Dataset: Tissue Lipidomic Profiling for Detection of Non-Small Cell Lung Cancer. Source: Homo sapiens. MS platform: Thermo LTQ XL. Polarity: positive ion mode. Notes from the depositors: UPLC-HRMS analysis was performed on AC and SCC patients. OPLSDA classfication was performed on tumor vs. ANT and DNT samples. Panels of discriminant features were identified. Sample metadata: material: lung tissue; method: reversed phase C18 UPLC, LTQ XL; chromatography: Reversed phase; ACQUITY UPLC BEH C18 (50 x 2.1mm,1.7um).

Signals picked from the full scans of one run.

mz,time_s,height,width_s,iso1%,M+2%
474.3059,438,4.8e3,59,-,-
422.7586,438,4.6e3,16,-,-
1229.9948,438,3.0e3,21,-,-
158.1169,438,2.8e3,21,-,-
414.2678,438,2.7e3,21,-,-
60.0435,440,5.8e4,25,-,-
123.0542,440,8.5e3,30,-,-
537.1668,440,4.1e3,14,-,-
286.2362,440,3.8e3,27,-,-
370.2929,440,3.5e3,39,-,-
216.1586,440,2.7e3,14,-,-
790.5542,442,4.8e4,11,40,-
792.5845,442,1.9e4,16,39,-
256.1739,442,6.7e3,84,-,-
386.2556,442,6.4e3,14,-,-
339.3431,442,5.0e3,11,-,-
197.1165,442,4.0e3,37,-,-
150.1117,442,3.5e3,9,-,-
532.4656,445,4.1e4,9,27,-
88.0747,445,3.7e4,23,-,-
766.5509,445,5.7e3,16,-,-
326.2668,445,3.4e3,18,-,-
430.2847,445,3.1e3,21,-,-
183.1009,447,3.9e3,48,-,-
236.1114,449,5.8e3,23,-,-
728.5143,452,3.8e4,14,54,-
706.5586,454,3.0e4,9,-,-
703.6223,454,2.9e4,13,-,-
706.5947,454,1.8e4,11,-,-
766.5674,454,1.8e4,29,-,-
703.4794,454,1.8e4,11,-,-
703.4975,456,2.7e4,16,-,-
703.6832,456,1.1e4,11,-,-
83.0749,456,6.2e3,14,-,-
704.6095,458,3.3e4,16,-,-
175.8953,458,2.7e4,13,-,-
792.5691,458,2.4e4,13,38,-
704.5297,458,1.3e4,9,-,-
776.5788,458,1.1e4,9,-,-
138.0540,458,8.4e3,14,-,-
176.6361,458,6.3e3,11,-,-
703.5170,461,3.6e4,18,-,-
703.6146,461,3.2e4,16,48,-
371.2621,461,2.4e4,18,52,-
74.0590,461,1.1e4,16,-,-
197.3423,461,9.7e3,16,-,-
703.6421,463,3.1e4,18,-,-
749.5260,463,1.6e4,20,-,-
755.3697,463,6.5e3,20,-,-
53.5445,465,7.4e3,34,-,-
199.2692,465,5.3e3,18,-,-
241.7876,467,1.3e4,22,-,-
244.1892,467,1.2e4,18,-,-
60.0629,469,3.9e4,34,-,-
804.5448,469,3.6e4,18,54,-
967.1395,469,2.0e4,22,-,-
54.1035,469,1.8e4,9,-,-
618.9713,469,1.5e4,22,-,-
315.8034,469,1.2e4,22,-,-
183.1400,469,1.1e4,25,-,-
60.4471,469,9.2e3,27,-,-
78.9512,469,7.5e3,25,-,-
191.0420,469,6.9e3,22,-,-
790.5318,472,3.7e4,16,57,-
273.4926,472,3.1e4,31,-,-
429.8420,472,2.3e4,27,-,-
195.6440,472,1.7e4,11,-,-
54.1044,472,1.5e4,20,-,-
54.1104,472,1.2e4,34,-,-
732.6042,472,1.2e4,16,-,-
90.0902,472,1.1e4,13,-,-
65.4662,472,9.0e3,29,-,-
152.0698,472,8.7e3,16,-,-
88.1110,474,8.8e3,16,-,-
748.5225,476,3.4e4,25,-,-
732.6172,476,1.4e4,22,-,-
76.0384,476,9.5e3,18,-,-
732.5815,478,3.5e4,25,39,-
732.5193,478,3.5e4,22,-,-
732.5911,478,2.8e4,22,-,-
830.5605,478,1.7e4,11,-,-
64.0158,478,7.0e3,22,-,-
103.0937,481,1.4e4,36,-,-
90.0539,481,8.2e3,13,-,-
754.5305,483,5.5e4,13,35,-
105.0413,483,1.1e4,16,-,-
199.3201,490,2.9e4,20,-,-
54.1057,490,2.2e4,22,-,-
54.1110,490,1.2e4,29,-,-
338.3400,490,1.1e4,31,-,-
834.5945,492,5.2e4,25,65,-
758.6323,492,3.7e4,16,-,-
70.9355,492,3.0e4,20,-,-
758.5002,492,2.7e4,18,58,-
241.7690,492,1.5e4,16,-,-
54.0995,492,9.6e3,31,-,-
83.0749,492,9.0e3,38,-,-
78.9464,492,8.6e3,31,-,-
199.3159,494,4.7e4,16,-,-
189.6439,494,3.4e4,16,-,-
